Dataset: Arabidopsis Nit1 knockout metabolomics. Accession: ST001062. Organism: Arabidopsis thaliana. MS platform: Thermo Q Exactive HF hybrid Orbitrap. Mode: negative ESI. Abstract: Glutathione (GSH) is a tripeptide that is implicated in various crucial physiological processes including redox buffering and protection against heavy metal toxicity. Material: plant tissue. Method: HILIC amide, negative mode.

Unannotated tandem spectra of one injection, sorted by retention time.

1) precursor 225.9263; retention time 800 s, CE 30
61.987 100 | 225.926 60

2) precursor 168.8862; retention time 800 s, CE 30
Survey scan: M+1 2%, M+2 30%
122.893 100 | 61.987 10

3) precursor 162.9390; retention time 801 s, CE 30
61.987 100

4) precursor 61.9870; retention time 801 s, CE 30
61.987 100

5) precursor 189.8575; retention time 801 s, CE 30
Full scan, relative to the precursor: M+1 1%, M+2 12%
143.864 100 | 161.875 53 | 189.857 19 | 61.987 16

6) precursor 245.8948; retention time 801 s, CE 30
61.987 100 | 199.901 40 | 245.895 38

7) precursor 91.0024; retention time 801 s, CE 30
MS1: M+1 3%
86.510 100 | 58.783 100

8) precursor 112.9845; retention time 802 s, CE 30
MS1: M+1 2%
68.995 100 | 60.520 62 | 93.318 60 | 90.350 59 | 97.111 56

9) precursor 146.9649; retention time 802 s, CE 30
61.987 100

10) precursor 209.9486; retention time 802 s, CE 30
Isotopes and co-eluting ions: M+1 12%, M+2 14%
61.987 100 | 209.949 74

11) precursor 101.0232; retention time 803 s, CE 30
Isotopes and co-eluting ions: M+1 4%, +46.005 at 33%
73.028 100 | 84.873 27

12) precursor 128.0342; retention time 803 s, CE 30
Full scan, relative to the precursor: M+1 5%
128.034 100 | 82.029 3 | 115.207 2 | 78.149 2

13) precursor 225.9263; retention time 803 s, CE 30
61.987 100 | 225.926 72

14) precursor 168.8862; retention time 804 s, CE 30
122.893 100 | 61.987 10

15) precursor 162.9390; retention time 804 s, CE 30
61.987 100

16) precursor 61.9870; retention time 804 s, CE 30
61.987 100

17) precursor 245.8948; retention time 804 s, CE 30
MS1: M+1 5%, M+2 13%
61.987 100 | 245.895 44 | 199.901 37

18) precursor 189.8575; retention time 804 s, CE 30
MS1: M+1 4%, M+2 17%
143.864 100 | 161.875 47 | 61.987 18 | 189.857 15

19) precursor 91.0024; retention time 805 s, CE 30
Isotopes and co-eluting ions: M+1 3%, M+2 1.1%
55.036 100 | 75.778 99 | 81.911 98 | 79.102 94 | 53.267 91 | 76.439 85

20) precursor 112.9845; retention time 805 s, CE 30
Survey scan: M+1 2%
109.706 100 | 52.793 96 | 84.504 93 | 56.716 87

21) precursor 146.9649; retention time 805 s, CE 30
61.987 100

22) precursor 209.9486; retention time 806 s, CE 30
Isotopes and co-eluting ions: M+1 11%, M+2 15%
61.987 100 | 209.949 72

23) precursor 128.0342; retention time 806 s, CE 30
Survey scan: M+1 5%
128.034 100 | 53.086 2 | 119.416 2

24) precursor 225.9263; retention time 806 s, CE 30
61.987 100 | 225.926 54

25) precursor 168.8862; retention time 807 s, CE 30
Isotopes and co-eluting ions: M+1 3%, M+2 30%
122.893 100 | 61.987 8

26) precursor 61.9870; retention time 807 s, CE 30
61.987 100

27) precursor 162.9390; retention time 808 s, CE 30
61.987 100

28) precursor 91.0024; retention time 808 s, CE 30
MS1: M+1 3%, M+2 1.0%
88.998 100 | 70.038 98 | 59.952 93 | 70.034 88 | 85.108 82 | 69.943 82 | 65.915 81 | 55.020 81

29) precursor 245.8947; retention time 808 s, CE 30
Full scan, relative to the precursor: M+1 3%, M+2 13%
61.987 100 | 245.895 42 | 199.901 40

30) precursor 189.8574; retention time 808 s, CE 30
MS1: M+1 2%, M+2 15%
143.864 100 | 161.875 48 | 189.857 16 | 61.987 16

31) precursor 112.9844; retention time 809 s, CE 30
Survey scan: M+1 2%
79.663 100 | 98.806 95 | 90.023 94 | 76.210 94 | 78.328 86

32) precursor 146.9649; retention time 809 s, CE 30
61.987 100

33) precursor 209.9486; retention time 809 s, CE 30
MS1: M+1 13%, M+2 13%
61.987 100 | 209.949 72

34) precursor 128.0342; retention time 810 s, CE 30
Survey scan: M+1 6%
128.034 100 | 80.601 2 | 60.817 2

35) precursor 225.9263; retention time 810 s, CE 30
61.987 100 | 225.926 61

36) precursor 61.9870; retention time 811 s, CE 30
61.987 100

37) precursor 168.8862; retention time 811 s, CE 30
122.893 100 | 61.987 10

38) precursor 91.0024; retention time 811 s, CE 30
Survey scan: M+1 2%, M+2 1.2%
52.005 100 | 56.980 87 | 71.091 84 | 53.917 82 | 64.982 80 | 70.976 78 | 57.948 78 | 62.073 76 | 69.036 76 | 70.901 76 | 51.986 75 | 66.039 73 | 56.938 73 | 74.109 69 | 85.999 65

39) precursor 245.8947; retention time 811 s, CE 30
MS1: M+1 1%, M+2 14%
61.987 100 | 199.901 41 | 245.895 34

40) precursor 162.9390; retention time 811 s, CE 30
61.987 100

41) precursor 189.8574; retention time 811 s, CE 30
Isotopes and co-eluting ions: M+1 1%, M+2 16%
143.864 100 | 161.875 54 | 189.858 16 | 61.987 16

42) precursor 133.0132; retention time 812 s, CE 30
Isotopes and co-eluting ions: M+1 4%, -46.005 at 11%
115.003 100 | 71.013 50 | 133.013 13 | 101.891 8

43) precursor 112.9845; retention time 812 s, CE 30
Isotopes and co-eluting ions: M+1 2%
68.994 100 | 81.169 79 | 92.400 70 | 63.269 58

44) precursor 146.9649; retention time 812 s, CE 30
61.987 100

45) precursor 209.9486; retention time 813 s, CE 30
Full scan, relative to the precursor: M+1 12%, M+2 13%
61.987 100 | 209.949 76

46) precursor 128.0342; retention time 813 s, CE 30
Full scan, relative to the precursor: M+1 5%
128.034 100 | 104.337 2 | 57.737 2

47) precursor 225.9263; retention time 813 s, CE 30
61.987 100 | 225.926 71

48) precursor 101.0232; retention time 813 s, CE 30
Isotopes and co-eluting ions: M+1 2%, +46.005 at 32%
73.028 100 | 59.012 97 | 101.023 69 | 65.894 42

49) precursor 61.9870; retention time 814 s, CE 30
61.987 100

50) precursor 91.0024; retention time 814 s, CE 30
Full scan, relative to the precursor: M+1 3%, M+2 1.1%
50.909 100 | 86.672 99 | 80.599 91

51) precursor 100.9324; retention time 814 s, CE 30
100.933 100 | 73.028 26 | 59.012 15 | 81.964 12

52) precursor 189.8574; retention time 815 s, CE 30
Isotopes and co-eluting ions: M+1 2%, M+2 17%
143.864 100 | 161.875 48 | 61.987 16 | 189.858 15

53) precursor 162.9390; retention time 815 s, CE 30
61.987 100 | 116.919 5

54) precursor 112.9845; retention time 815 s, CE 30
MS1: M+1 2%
60.752 100 | 74.511 99 | 68.994 86

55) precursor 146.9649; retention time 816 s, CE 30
61.987 100

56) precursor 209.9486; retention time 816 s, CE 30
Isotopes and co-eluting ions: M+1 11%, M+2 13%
61.987 100 | 209.949 74

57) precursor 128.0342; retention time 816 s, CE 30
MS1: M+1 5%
128.034 100 | 97.384 3 | 121.552 2 | 54.940 2 | 95.346 2 | 58.774 2

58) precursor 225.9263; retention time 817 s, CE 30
61.987 100 | 225.926 59

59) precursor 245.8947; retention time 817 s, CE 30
61.987 100 | 199.901 47 | 245.895 38

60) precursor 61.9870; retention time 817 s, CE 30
61.987 100
